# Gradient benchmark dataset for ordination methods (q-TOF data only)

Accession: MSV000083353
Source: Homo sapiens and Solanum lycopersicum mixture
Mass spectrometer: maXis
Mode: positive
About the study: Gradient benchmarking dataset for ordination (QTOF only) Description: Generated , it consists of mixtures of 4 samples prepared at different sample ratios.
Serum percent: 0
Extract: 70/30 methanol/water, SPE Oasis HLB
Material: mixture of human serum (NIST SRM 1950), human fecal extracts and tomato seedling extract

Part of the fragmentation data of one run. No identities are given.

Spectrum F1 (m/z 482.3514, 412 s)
Mass | Relative intensity (%)
--- | ---
98.9828 | 5
131.0863 | 4
135.1168 | 3
155.0129 | 6
159.1197 | 4
173.0230 | 3
173.1326 | 9
187.1481 | 27
188.1496 | 3
191.1767 | 5
203.1812 | 4
217.2041 | 3
233.1523 | 5
247.1691 | 5
250.0694 | 5
267.2701 | 6
310.3090 | 19
311.3174 | 4
341.2568 | 6
341.3058 | 100
342.3051 | 27
343.3061 | 3

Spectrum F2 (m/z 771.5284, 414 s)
Mass | Relative intensity (%)
--- | ---
175.0975 | 20
177.1054 | 23
193.0179 | 20
215.0558 | 18
341.2082 | 24
348.1793 | 19
354.1652 | 21
375.2413 | 23
391.2486 | 100
393.2764 | 25
401.2291 | 32
401.2828 | 31
403.2791 | 23
405.1649 | 18
437.2080 | 18
437.2892 | 28
445.2767 | 19
471.3335 | 22
477.2236 | 23

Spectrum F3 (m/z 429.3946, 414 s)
Mass | Relative intensity (%)
--- | ---
115.0366 | 7
123.0802 | 7
123.1148 | 4
149.0960 | 100
149.1320 | 6
150.0990 | 20
151.0765 | 18
152.0833 | 4
161.1320 | 8
163.0766 | 4
165.0931 | 4
177.0943 | 7
191.1057 | 8
235.1715 | 4
251.0945 | 4
255.2142 | 6
271.1174 | 4
273.2230 | 6
331.1506 | 3
358.2322 | 5
369.1677 | 5
387.2800 | 3

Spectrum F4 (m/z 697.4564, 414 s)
Mass | Relative intensity (%)
--- | ---
100.0283 | 36
147.1179 | 35
159.1180 | 36
165.0994 | 37
219.1744 | 40
261.2236 | 76
313.2650 | 48
319.2325 | 39
331.2205 | 39
333.2444 | 36
341.2017 | 41
391.2445 | 86
392.2506 | 38
393.2517 | 37
449.2506 | 100
524.5035 | 37
611.2924 | 38
639.3959 | 42
695.3227 | 41

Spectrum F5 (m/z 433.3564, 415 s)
Mass | Relative intensity (%)
--- | ---
107.0846 | 3
109.1032 | 2
113.0593 | 3
121.0989 | 3
133.1013 | 4
145.1027 | 6
147.1173 | 14
151.0771 | 2
159.1161 | 7
161.1331 | 16
162.1389 | 3
173.1331 | 7
175.1485 | 3
199.1502 | 3
213.1622 | 2
255.2119 | 100
256.2148 | 21
273.2221 | 76
274.2273 | 16
357.2790 | 6
415.3199 | 11
416.3203 | 4

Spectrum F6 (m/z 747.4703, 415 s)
Mass | Relative intensity (%)
--- | ---
121.1038 | 4
135.1157 | 5
161.1324 | 10
175.1415 | 4
193.1217 | 5
207.1422 | 6
211.1370 | 4
283.0184 | 4
319.2169 | 4
321.2586 | 5
335.2585 | 9
339.2692 | 32
340.2727 | 5
357.2782 | 100
358.2831 | 18
375.2892 | 12
469.2029 | 19
470.2144 | 8
497.3136 | 4
519.2917 | 56
520.2973 | 13
744.4414 | 4

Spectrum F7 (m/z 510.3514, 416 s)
Mass | Relative intensity (%)
--- | ---
135.1155 | 23
136.0429 | 28
147.1176 | 32
149.1331 | 33
154.0487 | 37
159.1177 | 22
161.1304 | 31
163.1139 | 20
163.1482 | 28
175.1460 | 21
177.1283 | 28
201.1669 | 24
218.0825 | 22
229.1959 | 19
236.0929 | 50
243.2090 | 22
330.1693 | 23
339.2747 | 28
431.2082 | 19
492.3074 | 100
493.3124 | 42
494.3260 | 25

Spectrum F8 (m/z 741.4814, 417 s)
Mass | Relative intensity (%)
--- | ---
91.0555 | 33
149.1315 | 49
167.0723 | 36
236.0775 | 36
265.1427 | 33
285.1001 | 35
285.1696 | 38
286.1016 | 32
299.1110 | 33
303.1111 | 39
309.1378 | 44
335.2578 | 73
336.2600 | 44
375.2531 | 68
401.2318 | 31
406.2429 | 35
449.2613 | 39
450.2686 | 40
616.3311 | 35
683.3497 | 36
683.4229 | 100
706.4524 | 34

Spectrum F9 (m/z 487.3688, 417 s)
Mass | Relative intensity (%)
--- | ---
135.1147 | 4
159.1150 | 8
162.0528 | 4
162.0937 | 6
164.0335 | 11
166.0469 | 16
190.0508 | 4
217.1901 | 4
232.0626 | 24
233.0613 | 5
244.1383 | 4
250.0186 | 5
250.0727 | 100
251.0772 | 20
266.1012 | 6
352.2291 | 14
353.2245 | 7
354.1183 | 4
370.2434 | 9
371.2374 | 5
388.2542 | 7
449.2628 | 12

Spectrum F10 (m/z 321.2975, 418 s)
Mass | Relative intensity (%)
--- | ---
81.0705 | 30
91.0546 | 53
93.0688 | 46
95.0840 | 64
105.0697 | 63
107.0864 | 35
117.0689 | 30
119.0867 | 61
121.1006 | 75
131.0855 | 67
133.0997 | 85
134.1073 | 30
135.1171 | 100
145.1018 | 100
147.1175 | 84
149.1308 | 36
161.1314 | 32
173.1325 | 32
175.1502 | 32
187.1474 | 43
189.1640 | 70
245.2245 | 41

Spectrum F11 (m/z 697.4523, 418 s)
Mass | Relative intensity (%)
--- | ---
189.1218 | 2
359.2550 | 5
361.2711 | 100
362.2749 | 13
363.2510 | 3
639.4026 | 6

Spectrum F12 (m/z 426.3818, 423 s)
Mass | Relative intensity (%)
--- | ---
85.0278 | 52
105.0692 | 18
111.0776 | 19
123.1164 | 12
135.1169 | 19
144.1006 | 31
149.0963 | 22
165.0894 | 11
175.1147 | 9
275.1914 | 9
309.2845 | 20
317.1795 | 13
324.3260 | 100
325.3283 | 15
335.1880 | 23
339.2187 | 66
340.2346 | 10
357.2321 | 79
358.2422 | 11
367.2382 | 9
367.2855 | 21
375.2441 | 12

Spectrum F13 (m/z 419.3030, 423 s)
Mass | Relative intensity (%)
--- | ---
108.0441 | 20
110.0600 | 15
136.0393 | 100
137.0409 | 14
152.0352 | 57
153.0374 | 11
154.0473 | 18
180.0287 | 17
204.0668 | 9
208.0626 | 10
218.0802 | 21
232.0963 | 24
236.0935 | 24
246.1090 | 18
250.1102 | 20
260.1286 | 13
264.1263 | 12
292.1578 | 12
317.2459 | 12
339.2231 | 15
359.2485 | 15
400.2873 | 13

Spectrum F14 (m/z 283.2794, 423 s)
Mass | Relative intensity (%)
--- | ---
83.0860 | 13
91.0547 | 29
93.0686 | 75
95.0856 | 76
97.0643 | 50
97.1001 | 33
105.0687 | 13
107.0848 | 100
109.1010 | 47
111.0801 | 34
111.1179 | 16
121.1005 | 75
123.1175 | 12
125.0951 | 19
135.1166 | 72
136.1183 | 13
139.1109 | 23
149.1312 | 54
163.1478 | 25
177.1615 | 17
191.1794 | 14
247.2421 | 18

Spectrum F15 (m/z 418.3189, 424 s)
Mass | Relative intensity (%)
--- | ---
108.0432 | 15
110.0607 | 7
121.1001 | 8
136.0393 | 100
137.0426 | 6
152.0346 | 45
154.0493 | 16
180.0287 | 7
204.0661 | 8
218.0835 | 10
222.0780 | 9
232.0986 | 11
236.0943 | 10
246.1121 | 8
247.2447 | 5
250.1091 | 9
260.1290 | 6
264.1248 | 12
278.1420 | 7
288.1607 | 6
292.1527 | 5
400.2838 | 7

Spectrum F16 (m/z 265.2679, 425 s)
Mass | Relative intensity (%)
--- | ---
81.0675 | 13
91.0516 | 32
93.0675 | 61
94.0724 | 14
95.0852 | 100
97.0650 | 23
97.1027 | 20
105.0692 | 14
107.0845 | 75
109.0998 | 43
111.0807 | 19
119.0853 | 11
121.1011 | 78
123.1133 | 14
125.0947 | 10
135.1171 | 64
139.1102 | 10
149.1341 | 59
163.1486 | 24
177.1643 | 16
191.1809 | 12
247.2415 | 29

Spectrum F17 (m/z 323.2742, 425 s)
Mass | Relative intensity (%)
--- | ---
81.0709 | 14
91.0527 | 20
93.0690 | 34
95.0848 | 41
97.1016 | 34
101.0565 | 14
107.0844 | 42
109.1022 | 24
121.1005 | 100
123.1141 | 17
125.0947 | 22
133.1027 | 18
135.1165 | 58
136.1196 | 19
139.1092 | 13
149.1321 | 53
153.1257 | 17
163.1488 | 41
167.1431 | 13
177.1621 | 37
247.2418 | 66
265.2599 | 26

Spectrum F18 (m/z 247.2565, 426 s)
Mass | Relative intensity (%)
--- | ---
77.0401 | 8
79.0530 | 10
81.0707 | 12
91.0529 | 37
92.0587 | 12
93.0689 | 55
94.0738 | 13
95.0836 | 14
96.0879 | 7
107.0847 | 100
108.0877 | 9
109.0977 | 11
119.0836 | 11
121.1016 | 60
122.1052 | 10
135.1147 | 70
136.1209 | 13
148.1247 | 6
149.1297 | 26
163.1465 | 29
164.1462 | 8
191.1787 | 10

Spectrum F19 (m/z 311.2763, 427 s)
Mass | Relative intensity (%)
--- | ---
79.0566 | 4
81.0700 | 15
91.0539 | 17
93.0696 | 47
94.0723 | 5
95.0433 | 5
95.0850 | 100
96.0900 | 13
97.0990 | 5
107.0846 | 24
109.1006 | 76
110.1049 | 5
111.0814 | 6
111.1167 | 5
121.1002 | 44
122.1047 | 9
123.1146 | 9
135.1170 | 27
136.1193 | 4
137.1327 | 5
149.1306 | 13
164.1560 | 4

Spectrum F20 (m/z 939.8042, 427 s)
Mass | Relative intensity (%)
--- | ---
339.2217 | 11
357.2316 | 45
358.2345 | 9
375.2423 | 19
376.2458 | 4
639.4865 | 100
640.4896 | 38
641.4935 | 8

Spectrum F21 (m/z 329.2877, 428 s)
Mass | Relative intensity (%)
--- | ---
79.0528 | 5
81.0693 | 26
91.0538 | 18
93.0695 | 23
95.0847 | 100
96.0872 | 9
97.1003 | 4
103.0364 | 4
107.0853 | 23
109.1010 | 63
110.1041 | 5
119.0842 | 5
121.1007 | 36
122.1038 | 5
123.1173 | 9
135.1161 | 19
136.1210 | 6
137.1323 | 3
149.1337 | 8
233.2277 | 6
240.2682 | 10
251.2394 | 8

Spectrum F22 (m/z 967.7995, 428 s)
Mass | Relative intensity (%)
--- | ---
339.2221 | 12
357.2323 | 50
358.2358 | 8
375.2434 | 22
376.2506 | 5
380.2471 | 2
639.4865 | 32
640.4905 | 10
641.4904 | 3
667.4828 | 100
668.4869 | 40
669.4881 | 10

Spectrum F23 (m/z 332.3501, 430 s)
Mass | Relative intensity (%)
--- | ---
81.0702 | 2
91.0537 | 54
93.0698 | 3
95.0855 | 5
96.0880 | 7
105.0683 | 3
117.0702 | 3
119.0850 | 14
135.1177 | 2
212.2320 | 2
214.2552 | 3
219.8645 | 2
240.2685 | 100
241.2713 | 21
257.2225 | 3
309.1752 | 2

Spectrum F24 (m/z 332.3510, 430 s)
Mass | Relative intensity (%)
--- | ---
91.0541 | 59
92.0569 | 6
95.0858 | 2
105.0718 | 4
119.0848 | 5
172.9901 | 2
240.2688 | 100
241.2718 | 10
257.2343 | 3

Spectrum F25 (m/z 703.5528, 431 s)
Mass | Relative intensity (%)
--- | ---
163.1116 | 6
184.0761 | 12
295.1892 | 7
351.2513 | 31
352.2562 | 10
353.2373 | 9
371.2556 | 25
372.2596 | 7
373.2579 | 5
375.2513 | 100
376.2522 | 26
377.2668 | 7
387.2114 | 5
389.2123 | 12
389.2642 | 7
405.1908 | 5
405.2207 | 6
407.1954 | 6
419.2787 | 7
452.2134 | 5
491.2691 | 7
701.3903 | 26

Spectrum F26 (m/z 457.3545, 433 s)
Mass | Relative intensity (%)
--- | ---
93.0728 | 13
95.0507 | 14
95.0882 | 12
99.0802 | 13
125.0907 | 11
137.0922 | 17
140.0657 | 11
141.0720 | 11
149.0962 | 12
163.1507 | 16
165.0568 | 12
165.0919 | 58
183.0451 | 25
183.1119 | 16
203.1802 | 13
295.1951 | 32
313.2738 | 16
321.2733 | 40
335.1799 | 12
400.2772 | 12
440.2714 | 12
455.3260 | 100

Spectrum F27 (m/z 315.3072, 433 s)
Mass | Relative intensity (%)
--- | ---
79.0557 | 8
81.0676 | 11
91.0335 | 3
91.0528 | 6
93.0686 | 16
95.0853 | 100
96.0903 | 12
97.0631 | 3
105.0694 | 7
106.0695 | 3
107.0854 | 27
109.1003 | 36
110.1035 | 6
121.0997 | 40
122.0995 | 4
123.1160 | 17
135.1147 | 31
137.1324 | 3
149.1340 | 18
261.2647 | 6
262.2575 | 4
313.2758 | 4

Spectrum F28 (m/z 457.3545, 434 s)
Mass | Relative intensity (%)
--- | ---
115.0366 | 27
123.1192 | 6
140.0637 | 6
147.1164 | 7
149.0967 | 17
161.0977 | 8
165.0901 | 30
166.0906 | 7
181.0831 | 7
199.1519 | 6
229.1954 | 8
230.2102 | 6
255.2018 | 6
271.2033 | 8
295.1963 | 7
313.2753 | 13
321.2811 | 21
363.2887 | 6
398.3109 | 7
415.3173 | 6
416.3265 | 7
455.3346 | 100

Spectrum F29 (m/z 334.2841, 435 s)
Mass | Relative intensity (%)
--- | ---
91.0555 | 37
92.0578 | 6
96.9933 | 3
98.9750 | 9
109.0993 | 3
119.0856 | 9
134.9975 | 5
138.0994 | 2
147.0344 | 2
177.1222 | 2
199.0636 | 2
227.0323 | 2
240.2688 | 100
241.2725 | 16
295.1907 | 6
313.2019 | 2
332.3331 | 44

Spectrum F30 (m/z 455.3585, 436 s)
Mass | Relative intensity (%)
--- | ---
91.0476 | 24
94.9903 | 16
107.0848 | 20
115.0367 | 100
119.0841 | 23
147.0772 | 18
147.1141 | 16
149.0952 | 20
157.1071 | 19
162.1026 | 16
165.0890 | 27
173.1391 | 31
183.0393 | 22
189.1584 | 17
231.1393 | 18
271.2043 | 40
287.1183 | 31
325.2574 | 18
363.2875 | 20
379.2984 | 16
415.3195 | 34
453.3154 | 16

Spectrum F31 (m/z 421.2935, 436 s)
Mass | Relative intensity (%)
--- | ---
98.9840 | 44
132.9968 | 3
137.0585 | 10
138.0614 | 7
149.0055 | 3
155.0100 | 100
157.0172 | 3
159.1151 | 6
164.1526 | 3
169.0288 | 4
183.0405 | 31
185.1333 | 3
201.1619 | 4
217.1973 | 4
249.1874 | 4
295.1443 | 6
309.2046 | 3
317.2460 | 7
332.2182 | 5
353.2121 | 4
355.2097 | 4
419.2797 | 38

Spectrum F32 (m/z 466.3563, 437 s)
Mass | Relative intensity (%)
--- | ---
97.0912 | 2
98.9862 | 3
155.0102 | 4
165.0853 | 2
294.3160 | 100
295.3204 | 25
312.3297 | 23
313.3321 | 3
314.3385 | 3
392.2932 | 4
448.3221 | 3
464.3070 | 5

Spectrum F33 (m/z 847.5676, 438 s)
Mass | Relative intensity (%)
--- | ---
184.0723 | 21
186.9837 | 13
313.2798 | 24
335.2758 | 14
373.2127 | 14
419.2845 | 19
455.3320 | 32
456.3362 | 30
519.2914 | 100
520.2959 | 27
569.2904 | 17
570.2847 | 19
628.3876 | 17
844.4957 | 32
845.4644 | 24

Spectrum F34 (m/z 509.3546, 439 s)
Mass | Relative intensity (%)
--- | ---
79.0368 | 5
95.0864 | 16
98.9827 | 44
109.1007 | 6
112.9936 | 4
121.1018 | 4
145.0618 | 6
148.0952 | 5
149.0113 | 4
155.0108 | 100
156.0117 | 6
167.0224 | 6
170.9719 | 6
173.0215 | 14
213.2196 | 5
229.0468 | 9
279.0343 | 4
324.1833 | 5
339.2157 | 6
449.2335 | 6
507.3415 | 6

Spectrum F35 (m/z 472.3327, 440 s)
Mass | Relative intensity (%)
--- | ---
132.0435 | 2
134.0606 | 6
153.0415 | 5
160.0386 | 8
178.0508 | 40
179.0521 | 6
196.0609 | 100
197.0639 | 11
220.0616 | 4
238.0707 | 7
242.1170 | 2
316.3000 | 4
354.2365 | 4
372.2564 | 11
373.2594 | 3
454.2939 | 3

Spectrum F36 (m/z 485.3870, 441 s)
Mass | Relative intensity (%)
--- | ---
127.0392 | 4
146.1067 | 4
165.0850 | 4
182.9955 | 4
188.0729 | 5
213.0912 | 4
289.0928 | 4
321.2759 | 100
322.2787 | 23
369.2473 | 4
441.3553 | 5
449.2151 | 4
483.3353 | 4
483.3796 | 4

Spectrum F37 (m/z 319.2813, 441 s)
Mass | Relative intensity (%)
--- | ---
91.0536 | 9
93.0698 | 8
95.0491 | 48
95.0861 | 5
105.0692 | 10
107.0863 | 10
113.0595 | 100
114.0639 | 7
117.0687 | 6
119.0853 | 4
121.0979 | 4
131.0868 | 8
133.1026 | 6
135.1167 | 5
139.0737 | 4
145.1010 | 7
147.1159 | 5
159.1174 | 5
161.1334 | 5
165.0891 | 6
171.1141 | 4
187.1474 | 3

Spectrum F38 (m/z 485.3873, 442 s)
Mass | Relative intensity (%)
--- | ---
144.0806 | 22
145.0821 | 9
146.0876 | 5
159.0896 | 15
175.1317 | 4
187.0743 | 8
188.0717 | 13
202.0321 | 4
205.1015 | 10
228.0710 | 4
228.1247 | 5
290.0964 | 4
321.2763 | 100
322.2796 | 21
323.2833 | 4
351.3200 | 5
360.1847 | 5
443.4138 | 5
482.3398 | 4
482.3883 | 5

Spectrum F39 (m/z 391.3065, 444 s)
Mass | Relative intensity (%)
--- | ---
95.0859 | 2
109.0652 | 5
137.0598 | 100
137.0956 | 4
138.0628 | 6
149.0976 | 4
161.0979 | 4
161.1318 | 2
162.0671 | 2
163.0765 | 10
164.0823 | 5
165.0906 | 33
166.0952 | 3
177.0905 | 62
178.0932 | 10
179.0991 | 3
191.1075 | 33
192.1148 | 2
203.1084 | 2
205.1231 | 3
373.2729 | 4

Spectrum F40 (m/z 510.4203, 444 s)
Mass | Relative intensity (%)
--- | ---
86.0960 | 7
98.9850 | 2
104.1066 | 64
105.1096 | 4
124.9994 | 26
155.0095 | 7
178.0496 | 2
184.0730 | 100
185.0766 | 5
256.2682 | 3
508.3799 | 2

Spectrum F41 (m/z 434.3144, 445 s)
Mass | Relative intensity (%)
--- | ---
93.0688 | 3
95.0848 | 6
108.0410 | 6
109.1015 | 7
121.0998 | 4
123.1156 | 13
133.1006 | 8
135.1194 | 4
136.0390 | 100
137.0416 | 5
141.1275 | 12
147.1149 | 4
152.0365 | 4
154.0498 | 29
157.0634 | 4
161.1306 | 5
166.0545 | 4
199.1130 | 10
245.2272 | 9
253.2490 | 4
276.1630 | 7
416.2772 | 9

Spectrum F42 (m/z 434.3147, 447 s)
Mass | Relative intensity (%)
--- | ---
95.0844 | 6
107.0847 | 3
108.0440 | 5
109.1010 | 5
121.1009 | 3
123.1164 | 8
133.1006 | 4
136.0395 | 100
137.0428 | 8
141.1271 | 14
147.1197 | 3
154.0499 | 35
155.0536 | 3
161.1321 | 3
169.1595 | 3
235.2429 | 3
245.2251 | 4
253.2508 | 4
263.2371 | 3
276.1595 | 5
398.2685 | 3
416.2803 | 6

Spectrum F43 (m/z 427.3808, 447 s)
Mass | Relative intensity (%)
--- | ---
95.0858 | 3
109.0998 | 2
137.0967 | 7
149.1328 | 2
151.0771 | 2
163.0728 | 2
165.0907 | 100
166.0952 | 11
177.0911 | 3
179.1066 | 2
191.1053 | 3
205.1233 | 17
206.1261 | 2

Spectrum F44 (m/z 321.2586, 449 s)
Mass | Relative intensity (%)
--- | ---
91.0538 | 24
93.0696 | 38
95.0501 | 44
105.0681 | 58
107.0850 | 31
113.0588 | 100
117.0694 | 41
119.0851 | 29
121.1013 | 32
129.0684 | 24
131.0849 | 64
133.1013 | 45
135.1158 | 27
143.0873 | 25
145.1008 | 84
147.1185 | 47
159.1172 | 28
171.1175 | 28
173.1332 | 30
175.1469 | 30
185.1340 | 28
245.2295 | 24

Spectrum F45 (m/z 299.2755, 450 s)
Mass | Relative intensity (%)
--- | ---
79.0522 | 19
81.0695 | 39
91.0534 | 25
95.0856 | 100
97.0987 | 23
105.0709 | 34
107.0860 | 59
109.1004 | 74
119.0835 | 19
121.0997 | 21
123.1156 | 71
133.1008 | 34
137.1337 | 14
141.1288 | 48
147.1170 | 36
161.1336 | 18
169.1621 | 18
175.1483 | 16
189.1639 | 14
235.2434 | 17
245.2251 | 21
253.2492 | 16

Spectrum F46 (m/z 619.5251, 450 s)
Mass | Relative intensity (%)
--- | ---
321.2404 | 100
322.2437 | 20
323.2465 | 2
477.9898 | 2
540.0070 | 6
558.0175 | 2

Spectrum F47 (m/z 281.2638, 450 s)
Mass | Relative intensity (%)
--- | ---
81.0686 | 16
91.0539 | 32
93.0667 | 20
95.0854 | 100
97.0649 | 15
105.0692 | 43
107.0841 | 28
109.1003 | 50
119.0846 | 15
121.1013 | 23
123.0782 | 12
123.1145 | 10
125.0938 | 9
133.1017 | 24
137.1331 | 10
147.1152 | 31
149.1354 | 9
161.1342 | 13
175.1474 | 11
183.1746 | 15
185.1318 | 8
219.0566 | 9

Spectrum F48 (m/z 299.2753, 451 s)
Mass | Relative intensity (%)
--- | ---
81.0686 | 34
91.0527 | 28
93.0680 | 26
95.0850 | 100
96.0883 | 14
97.1014 | 23
105.0695 | 36
107.0855 | 61
109.1004 | 95
119.0853 | 51
121.1013 | 26
123.1162 | 93
133.1002 | 42
135.1167 | 18
137.1303 | 14
141.1283 | 69
147.1149 | 21
161.1334 | 16
169.1588 | 17
183.1727 | 24
235.2427 | 16
245.2253 | 25

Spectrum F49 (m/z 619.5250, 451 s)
Mass | Relative intensity (%)
--- | ---
321.2409 | 100
322.2443 | 20
540.0079 | 3

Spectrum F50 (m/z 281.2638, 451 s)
Mass | Relative intensity (%)
--- | ---
79.0542 | 32
81.0702 | 55
82.0734 | 13
91.0530 | 38
93.0697 | 33
95.0845 | 100
97.1020 | 16
105.0693 | 84
107.0845 | 42
109.1015 | 82
119.0867 | 15
120.0892 | 11
121.1015 | 15
123.1163 | 42
131.0851 | 14
133.1002 | 50
134.1076 | 11
147.1159 | 32
149.1305 | 13
161.1333 | 21
219.0581 | 15
245.2279 | 18

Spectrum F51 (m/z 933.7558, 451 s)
Mass | Relative intensity (%)
--- | ---
337.2062 | 5
355.2162 | 29
356.2203 | 5
373.2271 | 16
374.2317 | 3
635.4550 | 100
636.4584 | 38
637.4604 | 8

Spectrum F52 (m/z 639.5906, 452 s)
Mass | Relative intensity (%)
--- | ---
95.0855 | 13
107.0851 | 7
109.1006 | 9
121.1010 | 10
123.1166 | 12
133.1010 | 9
135.1166 | 12
141.1271 | 33
147.1161 | 9
161.1323 | 9
175.1481 | 7
235.2410 | 7
245.2272 | 20
253.2530 | 28
263.2377 | 21
281.2484 | 24
287.2749 | 10
299.2589 | 100
300.2625 | 19
305.2850 | 7
323.2958 | 17
343.2225 | 16

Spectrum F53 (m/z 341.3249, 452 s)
Mass | Relative intensity (%)
--- | ---
81.0693 | 16
91.0534 | 45
93.0687 | 76
95.0852 | 100
105.0695 | 60
107.0839 | 49
108.0875 | 14
109.1003 | 77
119.0848 | 47
121.1010 | 89
122.1040 | 21
123.1172 | 22
133.1009 | 58
135.1173 | 53
136.1210 | 11
147.1152 | 43
149.1333 | 30
161.1337 | 31
175.1499 | 10
189.1622 | 10
287.2745 | 13
337.2046 | 24

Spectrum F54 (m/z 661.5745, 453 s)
Mass | Relative intensity (%)
--- | ---
321.2404 | 100
322.2436 | 19
363.2878 | 16
364.2916 | 4

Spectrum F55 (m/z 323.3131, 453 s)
Mass | Relative intensity (%)
--- | ---
79.0520 | 20
81.0688 | 12
91.0544 | 52
93.0691 | 47
95.0482 | 9
95.0851 | 100
96.0889 | 11
97.1002 | 14
105.0699 | 48
107.0847 | 45
109.1009 | 62
113.0608 | 10
119.0839 | 35
121.1011 | 72
123.1148 | 10
133.1001 | 30
135.1165 | 46
147.1165 | 23
149.1321 | 12
175.1487 | 15
205.1938 | 12
287.2724 | 11

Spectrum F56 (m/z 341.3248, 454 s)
Mass | Relative intensity (%)
--- | ---
79.0524 | 11
81.0693 | 18
91.0540 | 45
93.0694 | 58
95.0856 | 86
96.0892 | 9
97.0653 | 9
105.0699 | 43
107.0848 | 49
109.1004 | 55
119.0847 | 37
121.1014 | 100
122.1043 | 8
123.1165 | 17
133.1010 | 46
135.1164 | 64
137.1327 | 9
147.1173 | 34
149.1326 | 15
161.1331 | 21
175.1481 | 19
287.2742 | 9

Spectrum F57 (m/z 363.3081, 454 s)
Mass | Relative intensity (%)
--- | ---
97.0672 | 12
98.9742 | 41
109.1003 | 25
121.0991 | 20
134.9946 | 18
169.1246 | 20
170.1174 | 12
172.1171 | 38
178.1310 | 24
181.1246 | 23
187.1362 | 15
190.1281 | 20
192.1254 | 16
193.1315 | 12
199.1377 | 16
303.1970 | 12
304.2019 | 17
321.2113 | 100
322.2154 | 80
323.2213 | 20
325.2031 | 15
339.2243 | 16

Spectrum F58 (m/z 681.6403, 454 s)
Mass | Relative intensity (%)
--- | ---
93.0696 | 11
95.0852 | 33
107.0851 | 18
109.1008 | 37
121.1009 | 51
123.1165 | 18
133.1012 | 23
135.1168 | 52
147.1169 | 24
149.1325 | 25
151.1480 | 11
161.1325 | 24
163.1481 | 11
175.1488 | 23
189.1643 | 15
191.1792 | 18
205.1957 | 22
287.2736 | 64
288.2768 | 13
305.2851 | 38
323.2950 | 100
324.2994 | 22

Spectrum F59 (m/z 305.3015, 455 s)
Mass | Relative intensity (%)
--- | ---
81.0706 | 21
91.0535 | 80
93.0696 | 78
95.0855 | 81
105.0684 | 72
107.0848 | 48
109.1016 | 31
119.0848 | 73
121.1010 | 100
123.1166 | 24
133.1013 | 69
135.1161 | 47
145.0989 | 13
147.1156 | 57
149.1298 | 13
161.1318 | 43
162.1337 | 13
175.1512 | 26
177.1615 | 13
191.1801 | 29
287.2730 | 26
288.2746 | 17

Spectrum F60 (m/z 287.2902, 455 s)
Mass | Relative intensity (%)
--- | ---
91.0546 | 41
93.0690 | 32
95.0865 | 40
105.0694 | 56
107.0849 | 74
108.0897 | 11
109.1009 | 30
119.0845 | 71
121.1016 | 100
123.1168 | 12
133.1026 | 57
134.1050 | 12
135.1180 | 54
147.1180 | 28
149.1336 | 20
161.1326 | 56
163.1431 | 12
175.1468 | 32
177.1649 | 15
189.1640 | 15
191.1790 | 26
205.1982 | 14
